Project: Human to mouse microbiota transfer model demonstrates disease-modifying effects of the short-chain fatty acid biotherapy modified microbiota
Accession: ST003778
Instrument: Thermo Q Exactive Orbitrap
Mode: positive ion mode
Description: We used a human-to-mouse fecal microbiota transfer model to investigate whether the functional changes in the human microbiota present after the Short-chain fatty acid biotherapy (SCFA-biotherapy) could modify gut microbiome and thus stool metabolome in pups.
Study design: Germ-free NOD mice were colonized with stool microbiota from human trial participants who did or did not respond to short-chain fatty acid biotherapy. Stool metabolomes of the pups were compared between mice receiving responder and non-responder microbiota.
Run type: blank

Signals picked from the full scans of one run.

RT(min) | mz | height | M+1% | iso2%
9.24 | 144.977 | 9.0e4 | - | -
9.26 | 319.896 | 1.4e5 | - | -
9.26 | 362.023 | 9.7e4 | - | -
9.26 | 103.123 | 8.9e4 | - | -
9.28 | 128.082 | 3.3e5 | - | -
9.28 | 114.066 | 3.1e5 | - | -
9.28 | 113.071 | 3.0e5 | - | -
9.28 | 145.098 | 2.8e5 | - | -
9.28 | 95.061 | 2.6e5 | - | -
9.28 | 100.112 | 2.4e5 | - | -
9.28 | 156.077 | 2.3e5 | - | -
9.28 | 100.039 | 2.3e5 | - | -
9.28 | 129.066 | 2.1e5 | - | -
9.28 | 125.071 | 1.8e5 | - | -
9.28 | 227.140 | 1.7e5 | - | -
9.28 | 143.082 | 1.6e5 | - | -
9.28 | 115.087 | 1.6e5 | - | -
9.28 | 182.103 | 1.6e5 | - | -
9.28 | 340.316 | 1.6e5 | - | -
9.28 | 99.055 | 1.5e5 | - | -
9.28 | 238.144 | 1.4e5 | - | -
9.28 | 137.071 | 1.4e5 | - | -
9.28 | 168.067 | 1.4e5 | - | -
9.28 | 141.066 | 1.4e5 | - | -
9.28 | 137.082 | 1.4e5 | - | -
9.28 | 127.087 | 1.3e5 | - | -
9.28 | 194.104 | 1.3e5 | - | -
9.28 | 168.077 | 1.3e5 | - | -
9.28 | 106.086 | 1.2e5 | - | -
9.28 | 166.097 | 1.2e5 | - | -
9.28 | 180.045 | 1.1e5 | - | -
9.28 | 220.170 | 1.1e5 | - | -
9.28 | 685.830 | 1.0e5 | - | -
9.28 | 243.171 | 1.0e5 | - | -
9.28 | 432.186 | 1.0e5 | - | -
9.28 | 615.404 | 1.0e5 | - | -
9.28 | 264.146 | 9.4e4 | - | -
9.28 | 226.181 | 8.8e4 | - | -
9.28 | 215.104 | 8.8e4 | - | -
9.28 | 127.098 | 8.7e4 | - | -
9.28 | 245.150 | 8.7e4 | - | -
9.29 | 223.156 | 2.9e5 | - | -
9.29 | 161.097 | 2.5e5 | - | -
9.29 | 188.092 | 1.0e5 | - | -
9.29 | 136.062 | 1.0e5 | - | -
9.29 | 202.108 | 9.2e4 | - | -
9.31 | 340.204 | 1.5e5 | - | -
9.31 | 210.150 | 1.4e5 | - | -
9.31 | 360.183 | 1.2e5 | - | -
9.31 | 213.179 | 1.1e5 | - | -
9.31 | 265.240 | 1.1e5 | - | -
9.31 | 248.113 | 9.7e4 | - | -
9.31 | 275.175 | 9.4e4 | - | -
9.32 | 396.219 | 1.5e5 | - | -
9.32 | 120.066 | 1.0e5 | - | -
9.32 | 140.071 | 9.5e4 | - | -
9.34 | 166.090 | 3.1e5 | - | -
9.34 | 193.119 | 1.4e5 | - | -
9.34 | 215.176 | 1.0e5 | - | -
9.35 | 355.223 | 3.8e5 | - | -
9.35 | 227.199 | 1.1e5 | - | -
9.35 | 372.311 | 1.1e5 | - | -
9.35 | 334.867 | 1.0e5 | - | -
9.35 | 224.176 | 9.3e4 | - | -
9.37 | 494.286 | 3.0e5 | - | -
9.37 | 183.102 | 1.1e5 | - | -
9.37 | 592.832 | 1.1e5 | - | -
9.39 | 228.087 | 8.8e4 | - | -
9.39 | 769.811 | 8.8e4 | - | -
9.39 | 253.192 | 8.7e4 | - | -
9.40 | 431.182 | 3.3e5 | - | -
9.40 | 118.066 | 1.4e5 | - | -
9.40 | 233.916 | 1.2e5 | - | -
9.40 | 203.956 | 8.8e4 | - | -
9.40 | 150.055 | 8.6e4 | - | -
9.42 | 343.155 | 1.4e5 | - | -
9.42 | 348.774 | 1.2e5 | - | -
9.42 | 110.060 | 1.2e5 | - | -
9.42 | 1136.743 | 1.1e5 | - | -
9.42 | 125.108 | 9.3e4 | - | -
9.43 | 226.128 | 1.5e5 | - | -
9.43 | 440.831 | 1.4e5 | - | -
9.43 | 452.357 | 1.0e5 | - | -
9.43 | 213.179 | 8.5e4 | - | -
9.45 | 212.057 | 1.3e5 | - | -
9.46 | 727.821 | 1.1e5 | - | -
9.46 | 842.805 | 1.0e5 | - | -
9.46 | 290.209 | 8.7e4 | - | -
9.48 | 212.123 | 1.4e5 | - | -
9.48 | 546.796 | 1.1e5 | - | -
9.50 | 234.185 | 1.4e5 | - | -
9.50 | 179.107 | 1.1e5 | - | -
9.50 | 137.046 | 9.1e4 | - | -
9.51 | 340.304 | 2.7e5 | - | -
9.51 | 227.199 | 1.2e5 | - | -
9.51 | 316.138 | 1.2e5 | - | -
9.51 | 156.114 | 9.4e4 | - | -
9.51 | 249.158 | 8.7e4 | - | -
9.53 | 193.109 | 3.5e5 | - | -
9.53 | 674.838 | 1.6e5 | - | -
